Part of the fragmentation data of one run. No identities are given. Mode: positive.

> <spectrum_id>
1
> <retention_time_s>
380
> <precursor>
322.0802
#|m/z|norm. int. [%]
1|56.0503|20
2|74.0098|20
3|76.0206|20
4|84.0509|40
5|90.0395|80
6|109.0817|20
7|113.0748|40
8|116.0758|40
9|130.0548|60
10|131.0552|40
11|155.0857|100
12|159.0805|60
13|176.0445|100
14|177.0361|40
15|181.0660|80
16|213.0548|40
17|256.0949|40
18|305.1972|40

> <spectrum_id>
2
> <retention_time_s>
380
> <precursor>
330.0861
#|m/z|norm. int. [%]
1|144.0127|10
2|152.0346|28
3|184.0109|8
4|191.0467|9
5|201.0341|79
6|205.0612|8
7|237.0342|8
8|251.0730|13
9|255.0524|18
10|256.0342|14
11|267.0499|8
12|273.0660|16
13|278.0866|14
14|279.0671|8
15|285.0621|100
16|312.0757|32
17|313.0646|34
18|330.0844|77

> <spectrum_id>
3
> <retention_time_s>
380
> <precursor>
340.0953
#|m/z|norm. int. [%]
1|61.0090|24
2|84.0444|37
3|87.0588|24
4|113.0374|24
5|130.0516|37
6|131.0504|61
7|152.0346|67
8|155.0892|24
9|181.0660|49
10|182.0677|37
11|193.0332|24
12|199.0781|24
13|201.0361|61
14|207.0139|24
15|285.0645|100
16|312.0782|37
17|313.0521|37
18|330.0870|97

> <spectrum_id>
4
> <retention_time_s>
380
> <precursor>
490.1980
#|m/z|norm. int. [%]
1|70.0432|2
2|84.0444|12
3|85.0057|2
4|89.0580|5
5|91.0277|2
6|102.0577|12
7|129.1014|2
8|130.0532|30
9|131.0536|5
10|141.9005|2
11|145.0670|2
12|147.0849|5
13|148.0648|100
14|163.0614|2
15|302.1971|5
16|325.1141|5
17|446.1970|5
18|477.0399|5

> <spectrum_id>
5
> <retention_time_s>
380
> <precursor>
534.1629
#|m/z|norm. int. [%]
1|49.0580|8
2|69.0260|8
3|76.0390|8
4|84.0522|8
5|93.1192|8
6|99.0616|33
7|130.0532|16
8|148.0631|33
9|209.0653|16
10|211.0267|16
11|258.0643|41
12|361.0880|16
13|365.1183|16
14|367.0705|16
15|436.1050|69
16|496.8149|16
17|517.1514|16
18|534.1604|100

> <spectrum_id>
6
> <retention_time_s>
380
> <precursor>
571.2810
#|m/z|norm. int. [%]
1|136.1689|4
2|170.0328|4
3|180.0934|100
4|185.0609|4
5|196.1700|4
6|219.8509|4
7|229.1237|4
8|233.9351|4
9|244.1864|4
10|264.2097|4
11|309.0937|4
12|315.1793|4
13|383.8111|4
14|401.1754|4
15|420.2423|4
16|436.0962|4
17|442.1009|4
18|534.1702|11

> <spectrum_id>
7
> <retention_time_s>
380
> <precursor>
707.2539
#|m/z|norm. int. [%]
1|129.1094|2
2|130.9137|2
3|136.0705|2
4|180.0971|5
5|260.1546|2
6|348.0737|7
7|365.1210|100
8|374.0149|2
9|400.0305|2
10|421.3435|2
11|449.1914|2
12|461.6708|2
13|462.3746|2
14|530.3734|5
15|560.8505|2
16|571.3532|2
17|609.3084|2
18|680.1110|2

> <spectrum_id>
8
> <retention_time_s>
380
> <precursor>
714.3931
#|m/z|norm. int. [%]
1|132.9087|3
2|170.1684|3
3|200.1483|3
4|211.1452|3
5|233.7911|3
6|261.9803|3
7|296.7179|3
8|304.1253|3
9|340.2004|6
10|348.0763|3
11|365.1049|6
12|367.1675|3
13|406.9751|3
14|437.2269|6
15|454.2543|10
16|504.2603|6
17|567.3560|10
18|714.3940|100

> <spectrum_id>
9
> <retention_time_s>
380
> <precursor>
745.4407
#|m/z|norm. int. [%]
1|226.1636|1
2|244.1776|2
3|290.1051|1
4|357.2766|1
5|361.1895|1
6|389.1877|1
7|456.3354|1
8|474.2751|1
9|484.2650|1
10|502.2773|2
11|567.3259|1
12|714.3865|3
13|745.4395|100

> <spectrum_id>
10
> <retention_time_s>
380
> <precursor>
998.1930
#|m/z|norm. int. [%]
1|173.1680|3
2|176.9314|3
3|178.1016|3
4|244.1754|6
5|308.0938|3
6|330.0946|3
7|389.1738|6
8|435.6620|3
9|444.2488|3
10|447.7213|3
11|474.2721|6
12|485.9767|3
13|502.2709|3
14|511.5895|3
15|552.1412|3
16|691.1026|28
17|745.4433|100
18|998.1839|18

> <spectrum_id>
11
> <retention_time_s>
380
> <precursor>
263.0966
#|m/z|norm. int. [%]
1|56.0545|19
2|70.0644|19
3|79.9131|19
4|84.0483|100
5|102.0577|38
6|110.0703|38
7|130.0500|76
8|136.0459|95
9|154.0601|57
10|164.0391|38
11|182.0526|38
12|184.9730|38
13|223.1052|38
14|226.8002|38
15|227.0818|38
16|227.2767|38
17|229.2088|38
18|229.8007|38

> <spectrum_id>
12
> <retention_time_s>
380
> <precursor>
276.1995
#|m/z|norm. int. [%]
1|44.0487|22
2|56.0535|22
3|60.0556|33
4|70.0656|44
5|74.0642|33
6|84.0470|56
7|100.0825|33
8|102.0591|44
9|110.0629|22
10|115.0967|22
11|116.0758|56
12|128.0782|22
13|130.0596|22
14|142.0328|22
15|146.0810|56
16|156.0744|44
17|158.0965|33
18|175.1227|100

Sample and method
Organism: Homo sapiens
Instrument: ABI Sciex 6600 TripleTOF
Preparation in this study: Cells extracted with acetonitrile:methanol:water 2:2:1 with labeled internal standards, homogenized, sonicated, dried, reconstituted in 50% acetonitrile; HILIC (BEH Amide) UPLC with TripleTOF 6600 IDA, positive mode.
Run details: genotype: YEATS9 knockdown; material: breast cancer cells; strain: MCF-7; chromatography: Reversed phase; ACQUITY UPLC BEH Amide (100 x 2.1mm,1.7um)
Dataset: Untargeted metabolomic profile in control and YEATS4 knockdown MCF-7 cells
